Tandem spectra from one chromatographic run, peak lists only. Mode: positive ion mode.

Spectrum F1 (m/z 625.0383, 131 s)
mz,intensity
393.9695,26
455.9868,21
475.9937,25
477.9890,45
540.0051,121
558.0160,37
622.0287,999
623.0315,187

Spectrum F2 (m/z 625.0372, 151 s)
mz,intensity
393.9695,27
455.9868,22
475.9924,25
477.9891,43
540.0057,117
558.0164,36
622.0289,999
623.0322,194

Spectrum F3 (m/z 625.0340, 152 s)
mz,intensity
393.9700,25
455.9874,23
475.9940,27
477.9886,43
540.0056,117
558.0164,34
622.0288,999
623.0322,185

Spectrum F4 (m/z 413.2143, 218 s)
mz,intensity
131.0709,52
267.1069,54
411.1940,142
413.2139,999

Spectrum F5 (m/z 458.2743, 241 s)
mz,intensity
81.0677,70
83.0661,38
84.0795,999
85.0284,48
85.0828,82
107.0819,46
139.0031,38
144.1005,384
145.1003,45
197.0771,40
211.0930,36
237.1623,36
270.1333,40
288.1435,539
289.1448,72
306.1497,69
411.1646,51
440.2599,51
458.2743,773

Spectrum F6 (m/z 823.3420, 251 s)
mz,intensity
150.0918,66
166.0833,69
273.1203,68
299.1371,54
453.1796,71
465.1757,68
469.1550,85
481.1546,247
535.0145,70
606.2473,440
607.2439,86
608.2580,467
609.2629,215
634.2385,673
635.2444,344
666.2656,999
667.2706,543
668.2724,143
709.2855,54
755.2948,116
771.2957,83
772.2933,70
773.3095,163
787.3165,82
788.3318,57
791.3190,366
792.3165,173
793.3234,105
823.3409,208

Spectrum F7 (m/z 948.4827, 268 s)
mz,intensity
81.0680,20
84.0798,67
111.1153,16
119.0835,19
121.0995,47
127.0361,16
144.0994,95
149.1324,19
189.1633,32
288.1399,16
301.2148,16
306.1552,71
450.1959,105
451.1994,35
466.1909,81
467.1951,17
468.2080,781
469.2118,155
470.2146,32
537.2699,24
630.2570,20
786.4314,126
787.4332,63
788.4376,17
930.4648,22
948.4826,999

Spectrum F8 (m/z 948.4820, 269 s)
mz,intensity
84.0800,112
95.0834,28
109.1010,19
121.0990,19
135.1151,17
144.1000,88
145.0974,24
149.1323,15
161.1316,26
187.1498,17
189.1641,27
215.1386,16
246.1320,24
255.2093,16
288.1451,24
304.1331,17
306.1529,66
445.2578,15
450.1946,136
451.1994,42
466.1911,84
467.1915,20
468.2058,768
469.2092,160
470.2104,22
622.0219,22
630.2650,30
786.4281,63
787.4406,33
930.4588,16
931.4761,21
948.4808,999

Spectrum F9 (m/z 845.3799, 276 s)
mz,intensity
159.1179,14
227.1803,16
301.2124,18
363.0889,705
364.0928,88
365.1049,288
366.1103,48
422.2360,26
431.1711,34
503.2632,26
505.2736,35
525.1441,30
527.1562,48
569.2953,22
683.3245,233
684.3281,103
685.3303,25
845.3804,999

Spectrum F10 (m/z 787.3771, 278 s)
mz,intensity
84.0793,188
95.0833,83
97.0276,94
107.0826,81
109.1001,178
119.0849,213
121.1000,275
127.0367,129
137.1320,115
144.1003,206
145.0471,155
147.1163,127
161.1308,283
173.1319,131
189.1607,232
199.1481,87
201.1644,89
209.0731,96
215.1419,79
227.1750,102
255.2084,265
259.0790,81
265.1934,166
283.2042,541
284.2066,91
288.1447,126
301.2162,178
304.1389,341
306.1532,999
307.1590,229
427.2498,102
445.2587,136
446.2677,96
624.3757,845
625.3789,253
626.3765,106

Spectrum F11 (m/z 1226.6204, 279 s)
mz,intensity
84.0797,79
129.0528,43
144.1008,50
147.0636,35
271.2376,21
306.1538,56
450.1965,132
451.2005,32
466.1934,100
468.2075,989
469.2090,189
470.2136,43
614.2643,26
756.4532,29
1080.5630,27
1226.6218,999

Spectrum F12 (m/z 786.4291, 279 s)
mz,intensity
84.0803,91
95.0833,30
97.0245,22
99.0411,30
107.0842,38
121.0985,75
123.1142,23
127.0403,24
137.1288,24
139.0761,26
144.0997,83
145.0485,27
145.1013,44
147.0793,28
149.1286,33
159.1156,48
161.1300,28
173.1317,30
189.1619,31
213.1338,20
241.0678,31
255.2099,51
283.2009,32
288.1429,65
301.2132,34
304.1391,161
305.1427,28
306.1543,517
307.1552,119
308.1540,21
445.2598,41
624.3759,192
625.3812,108
768.4298,32
769.4377,20
786.4276,999

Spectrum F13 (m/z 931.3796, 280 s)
mz,intensity
145.0503,14
175.1460,11
189.1622,11
199.1448,10
205.1931,17
255.2070,12
257.0988,13
259.0856,11
283.2051,28
301.2164,22
365.1103,13
389.1075,29
405.0990,152
406.1061,24
407.1145,99
408.1184,23
433.1011,20
449.0895,221
450.1024,44
451.1047,338
452.1055,90
467.0726,15
468.2099,13
483.2202,13
503.2633,26
504.2672,14
505.2627,14
521.2681,52
522.2791,22
523.2714,16
769.3318,40
770.3244,15
887.3891,109
888.3962,51
889.3873,10
931.3821,999

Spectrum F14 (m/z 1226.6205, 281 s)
mz,intensity
71.0506,21
81.0684,18
84.0792,59
85.0266,50
93.0694,19
107.0838,24
109.1002,20
129.0525,22
135.1147,25
144.0994,35
145.0506,18
147.0636,39
147.1142,19
163.0562,22
163.1492,19
175.1454,21
271.2476,21
289.0961,18
306.1533,58
449.3202,16
450.1978,143
451.1930,41
466.1935,49
468.2078,747
469.1599,18
469.2101,156
470.2158,40
483.0581,19
614.2612,30
756.4512,23
786.3129,19
931.3792,32
933.3804,22
947.3568,17
961.4126,17
1226.6235,999

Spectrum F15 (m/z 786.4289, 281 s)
mz,intensity
84.0804,93
107.0830,24
109.0988,28
121.0998,42
123.0401,33
123.0774,23
123.1174,22
124.1106,152
144.1000,121
145.0498,39
189.1588,23
197.0766,21
201.1627,21
205.1648,29
241.0682,21
271.1162,28
283.2018,38
288.1439,87
304.1365,145
305.1383,29
306.1530,403
307.1589,62
353.1601,21
395.2163,21
397.1845,24
442.3331,69
443.3271,21
450.1985,53
460.3400,34
468.2065,59
469.2160,25
624.3744,33
718.3605,24
768.4158,43
784.4464,126
786.4302,999

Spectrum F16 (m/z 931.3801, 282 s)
mz,intensity
121.1011,15
145.0489,13
189.1606,11
205.1953,11
255.2074,15
261.0268,25
279.0387,19
283.2031,14
321.0471,14
389.0397,25
389.1065,31
405.1003,190
406.1050,25
407.0469,16
407.1162,160
408.1194,29
433.0945,27
449.0901,267
450.0932,34
451.1051,530
452.1097,90
453.1094,18
467.0709,49
503.2614,45
504.2636,12
505.2775,15
521.2713,63
522.2759,22
725.3393,38
769.3267,141
770.3321,62
771.3438,17
887.3909,108
888.3934,46
889.3922,20
931.3805,999

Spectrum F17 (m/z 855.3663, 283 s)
mz,intensity
119.0857,94
121.1001,56
127.0378,156
135.0786,76
145.0473,76
159.1145,111
161.1309,282
173.1316,142
175.1091,72
175.1479,87
187.1478,73
197.1332,57
199.1473,73
201.1639,130
213.1620,55
225.1619,67
227.1400,81
227.1765,99
231.0482,121
253.1940,67
255.2090,436
256.2134,93
265.1941,188
283.2039,999
284.2080,254
301.2165,185
302.2175,65
373.2224,55
391.2156,66
409.2309,94
427.2482,138
428.2514,79
445.2578,470
446.2622,154
531.2576,87
693.3117,71

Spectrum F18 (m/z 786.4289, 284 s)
mz,intensity
81.0694,25
84.0798,173
95.0850,35
115.0377,26
119.0844,25
121.1000,60
133.1004,26
144.1007,168
145.1024,21
149.1306,37
161.1326,26
189.1621,48
246.1315,33
304.1371,21
306.1549,163
307.1548,22
450.1969,169
451.1993,27
466.1910,124
467.1950,26
468.2079,999
469.2116,223
470.2117,45
786.4283,736

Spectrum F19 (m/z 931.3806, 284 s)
mz,intensity
149.1301,9
171.1145,8
189.1647,11
205.1934,10
255.2076,12
259.0777,9
283.2047,14
284.2072,14
301.2157,10
321.0458,10
389.0381,11
389.1028,25
405.1020,154
406.1035,21
407.1155,117
408.1177,19
433.0969,27
445.2563,13
448.0931,13
449.0899,192
450.0942,49
451.1056,418
452.1114,70
453.1070,11
467.0706,34
503.2618,42
505.2757,10
521.2717,50
522.2771,14
769.3242,40
770.3354,16
785.2933,10
887.3907,108
888.3964,50
889.3945,16
931.3808,999

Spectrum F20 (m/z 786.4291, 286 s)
mz,intensity
81.0690,25
84.0800,243
95.0846,44
107.0856,36
121.1003,88
123.0407,22
123.1151,39
135.1145,34
137.1352,25
144.1003,262
145.1020,53
149.1334,52
150.1338,28
189.1632,46
197.0761,29
209.0818,27
223.0940,37
246.1278,36
279.1528,26
281.1344,24
304.1334,29
306.1533,173
423.0829,29
450.1964,184
451.1985,45
452.1905,25
466.1935,134
467.1929,54
468.2078,976
469.2120,242
470.2168,43
570.7402,24
624.3715,33
768.4161,25
783.4049,36
786.4275,999

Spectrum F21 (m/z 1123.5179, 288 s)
mz,intensity
85.0273,19
129.0529,18
145.0459,22
146.0518,8
147.0652,23
163.0577,19
175.1442,8
203.1793,12
255.0936,8
271.2390,19
272.2412,19
309.1168,15
326.1109,10
363.0902,43
364.0884,17
365.1037,27
399.1842,8
399.6905,9
507.0542,9
570.2430,37
570.7394,24
571.2421,8
572.2492,11
572.7451,8
778.3959,8
781.4012,46
782.3953,19
783.4130,106
784.4181,40
1120.5125,15
1121.0110,32
1121.5242,20
1123.5187,999

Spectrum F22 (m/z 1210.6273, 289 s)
mz,intensity
84.0797,64
85.0272,24
129.0530,48
144.1007,44
147.0637,42
306.1544,50
450.1971,142
451.2008,29
466.1922,93
467.1972,21
468.2079,899
469.2111,193
470.2141,37
614.2684,34
756.4554,18
1064.5680,26
1210.6277,999

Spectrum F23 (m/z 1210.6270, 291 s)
mz,intensity
84.0797,57
85.0277,35
129.0533,75
144.1006,62
147.0640,73
215.1778,21
271.2402,66
306.1538,58
405.1015,27
407.1135,19
449.0890,74
450.1969,155
451.1076,140
451.2023,32
452.1068,25
466.1920,117
467.0693,52
468.2076,917
469.2111,191
470.2125,36
483.0452,25
614.2665,36
756.4484,21
781.4002,288
782.4023,109
783.4160,110
784.4164,35
799.4094,49
800.4154,22
1063.4554,20
1064.5706,33
1065.5718,23
1165.5267,88
1166.5270,33
1181.5033,21
1210.6265,999

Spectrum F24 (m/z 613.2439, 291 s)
mz,intensity
85.0276,148
107.0850,46
109.0995,49
119.0840,83
121.0987,79
129.0528,108
133.0994,44
135.1163,48
145.0481,97
147.1141,71
149.1297,50
161.1298,61
175.1462,49
189.1614,55
201.0075,170
215.1790,70
219.0172,152
237.0270,103
261.0277,999
262.0294,86
271.2411,141
272.2460,74
279.0378,999
280.0406,131
303.0386,77
321.0493,450
335.0629,178
347.0283,68
363.0596,73
389.0375,429
390.0441,83
407.0499,148
423.0844,45
467.0719,150
489.2553,148
490.2576,53

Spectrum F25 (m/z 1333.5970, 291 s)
mz,intensity
111.0425,184
127.0375,381
129.0530,152
145.0480,188
147.0639,239
213.0380,150
231.0489,274
237.0737,173
239.0898,118
249.0594,377
255.0856,169
271.2411,256
273.0942,153
275.1118,121
291.0727,134
293.1220,411
309.1177,146
339.0705,265
341.0866,145
357.0809,638
359.0955,147
375.0912,999
376.0950,168
393.1021,739
394.1048,133
395.1164,125
411.1118,133
467.1194,156
485.1281,363
503.1391,620
504.1411,130
519.1315,153
521.1498,910
522.1531,212
537.1456,206
539.1606,301

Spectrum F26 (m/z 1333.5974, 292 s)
mz,intensity
111.0426,189
127.0373,388
129.0528,122
145.0484,145
147.0636,196
213.0386,118
231.0490,264
237.0740,163
249.0599,260
255.0845,154
257.1009,95
271.2424,143
273.0598,96
273.0964,128
291.0714,102
293.1224,258
309.1176,115
339.0702,250
341.0853,136
357.0806,656
358.0839,144
359.0951,131
375.0916,999
376.0960,152
393.1019,640
394.1050,106
411.1122,95
467.1196,171
485.1291,388
503.1393,616
504.1417,126
519.1362,114
521.1503,853
522.1541,212
537.1460,221
539.1610,242

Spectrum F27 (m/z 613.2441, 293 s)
mz,intensity
71.0479,78
85.0274,132
107.0852,78
121.1017,90
123.1158,85
129.0527,143
145.0481,76
147.0629,78
147.1157,126
159.1136,83
161.1282,84
175.1432,73
181.0846,112
191.0400,73
201.0051,85
209.0738,99
215.1795,81
219.0172,111
261.0264,999
271.2403,164
279.0388,746
280.0352,80
303.0366,120
321.0480,274
327.1381,107
335.0640,200
336.0658,82
339.1442,91
363.0609,162
389.0388,467
391.0846,122
407.0486,97
451.1110,83
467.0726,126
489.2549,187
583.2409,95

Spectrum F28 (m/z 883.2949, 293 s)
mz,intensity
85.0266,119
109.0266,353
111.0428,258
127.0374,667
128.0412,112
129.0523,140
145.0483,303
147.0649,141
181.0503,104
213.0376,293
231.0482,420
237.0736,165
239.0893,250
249.0600,276
255.0863,206
257.1003,105
273.0614,183
291.0672,102
293.1224,149
315.0700,111
333.0793,123
339.0716,165
341.0841,158
342.0882,107
357.0803,631
358.0850,146
359.0970,150
375.0909,999
376.0948,233
393.0999,328
394.1007,100
467.1184,163
485.1265,411
503.1406,415
504.1435,166
521.1514,624

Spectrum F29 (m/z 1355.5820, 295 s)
mz,intensity
127.0350,28
129.0517,27
145.0495,31
321.1263,27
365.1006,27
375.0908,48
395.1261,29
611.1456,310
612.1434,52
613.1638,223
614.1728,36
769.3154,44
781.3500,28
1077.4355,30
1269.5962,31
1355.5831,999

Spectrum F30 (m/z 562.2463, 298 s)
mz,intensity
81.0694,86
85.0269,107
93.0697,81
95.0848,104
105.0683,122
107.0848,237
109.1008,100
119.0844,88
121.1011,171
129.0527,101
135.1140,132
149.1309,100
161.1319,79
163.1464,91
185.0116,132
201.0052,408
203.0204,87
219.0159,280
237.0283,83
261.0268,999
279.0381,867
280.0432,86
305.0548,115
317.0536,103
321.0485,281
333.0491,118
347.0618,101
377.0775,96
389.0768,125
393.0685,286
405.0721,362
406.0746,79
467.1064,333
468.1105,82
489.2511,197
562.2463,94

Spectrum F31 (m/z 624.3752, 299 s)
mz,intensity
306.1537,24
393.9709,27
455.9886,25
475.9945,29
477.9893,48
540.0067,123
558.0174,37
622.0297,999

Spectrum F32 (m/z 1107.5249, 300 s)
mz,intensity
85.0283,9
111.0438,10
147.0639,13
161.1350,10
201.1641,10
207.0650,21
257.1011,14
271.2394,16
321.0472,10
323.1137,9
363.0901,157
364.0934,17
365.1025,23
389.0403,10
407.0512,9
467.0632,13
467.1121,21
562.2449,56
563.2494,10
765.4088,50
766.4066,22
767.4260,95
768.4266,35
1104.5094,10
1107.5247,999

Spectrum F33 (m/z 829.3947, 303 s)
mz,intensity
120.0793,30
146.0593,61
222.1579,20
250.1542,999
251.1569,157
265.1330,21
282.1109,20
293.1278,68
310.1913,102
311.1946,25
312.2062,30
338.1859,123
339.1888,32
356.1974,115
357.1985,24
474.2012,58
475.2054,22
723.3526,70
724.3546,30
829.3931,307

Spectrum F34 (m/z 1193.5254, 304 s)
mz,intensity
85.0274,20
129.0532,44
147.0638,43
149.1309,17
215.1766,18
249.0588,17
271.2412,76
272.2434,22
275.1095,17
293.1219,30
321.0491,26
389.0384,30
405.1003,59
407.0464,25
407.1159,53
449.0901,159
450.0947,27
451.1053,499
452.1092,73
453.1089,17
467.0714,74
468.0729,21
483.0462,18
765.4041,121
766.4128,42
767.4204,67
781.3685,18
783.4161,37
895.1859,17
1047.4635,42
1048.4681,24
1149.5381,77
1150.5359,32
1165.5012,27
1166.4979,18
1193.5255,999

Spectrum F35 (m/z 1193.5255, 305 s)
mz,intensity
85.0270,19
129.0522,23
145.0490,14
147.0642,33
149.1347,13
163.1471,13
215.1783,18
231.0466,16
239.0893,15
261.0253,14
271.2404,43
293.1236,17
309.1197,14
321.0480,16
389.0378,18
389.1095,15
405.1001,71
407.1170,59
433.0991,14
449.0901,160
450.0925,36
451.1058,405
452.1107,89
453.1147,14
467.0704,63
765.4048,139
766.4118,54
767.4160,91
768.4246,34
783.4167,43
784.4208,25
1047.4679,39
1048.4700,27
1149.5323,80
1150.5338,39
1193.5260,999

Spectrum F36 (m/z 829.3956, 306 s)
mz,intensity
120.0819,63
123.0400,53
137.0712,50
146.0603,48
209.0771,62
211.0960,40
223.0947,32
250.1541,999
251.1583,117
252.1616,63
255.1205,38
279.0386,50
293.1284,79
299.1348,37
309.1257,57
310.1942,66
311.1969,32
312.2083,41
329.1586,52
338.1873,148
339.1891,38
356.1975,116
363.0906,35
369.2274,35
395.1972,39
451.1864,33
457.2152,39
469.2085,40
471.1932,30
474.2014,55
475.2100,67
551.2622,35
644.0070,38
723.3484,60
827.3812,39
829.3946,454

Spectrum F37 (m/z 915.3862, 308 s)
mz,intensity
85.0271,25
173.0790,19
177.0535,87
209.0780,21
211.0937,24
249.0579,20
305.0984,33
323.1142,37
347.0934,20
365.1106,25
373.1654,28
389.1075,65
405.1004,241
406.1024,63
407.1169,192
408.1155,45
433.0965,59
449.0920,250
450.0945,50
451.1059,604
452.1104,105
453.1122,31
467.0671,20
487.2659,50
488.2708,20
489.2763,37
505.2825,75
709.3468,77
710.3494,30
753.3331,339
754.3366,120
755.3575,30
871.4028,124
872.3985,41
913.3774,26
915.3877,999

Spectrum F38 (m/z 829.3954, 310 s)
mz,intensity
109.0734,22
120.0788,66
137.0694,43
146.0578,52
209.0770,23
209.1272,20
222.1588,36
225.1013,24
250.1543,999
251.1565,183
265.1303,26
293.1274,78
309.1225,33
310.1929,100
312.2074,104
329.1515,24
338.1863,152
339.1892,26
356.1985,139
429.1828,36
446.2108,25
447.2119,20
474.2000,50
483.2370,33
723.3522,100
724.3526,73
811.3832,58
812.3893,21
829.3952,617

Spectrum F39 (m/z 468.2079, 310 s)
mz,intensity
84.0804,382
85.0819,115
121.0995,44
123.0413,90
144.1013,227
145.1039,79
153.0518,43
163.0396,76
173.1342,40
181.0835,81
190.9571,43
191.0625,46
193.0843,64
201.0068,71
203.1063,44
204.9996,41
207.1006,84
209.0776,68
223.0930,57
237.0249,79
237.1105,75
239.1252,41
251.1262,54
261.0279,98
265.1071,46
267.1201,72
279.0347,84
281.1349,57
288.1472,114
306.1530,102
309.1341,47
389.0290,53
432.1789,56
450.1958,292
451.2053,52
468.2073,999

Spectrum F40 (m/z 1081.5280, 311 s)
mz,intensity
83.0488,21
111.0414,25
145.0282,39
177.0536,999
178.0574,106
243.1008,49
287.0905,80
305.1010,373
306.1043,61
323.1116,120
324.1138,31
339.1041,23
433.1469,20
467.1540,30
485.1657,72
486.1670,33

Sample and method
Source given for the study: food metagenome
Mass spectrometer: maXis
Method: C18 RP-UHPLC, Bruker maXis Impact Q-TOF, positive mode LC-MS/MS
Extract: ethanol
Material: food and beverage
Title: Global Foodomics dataset 3500
Tags: food
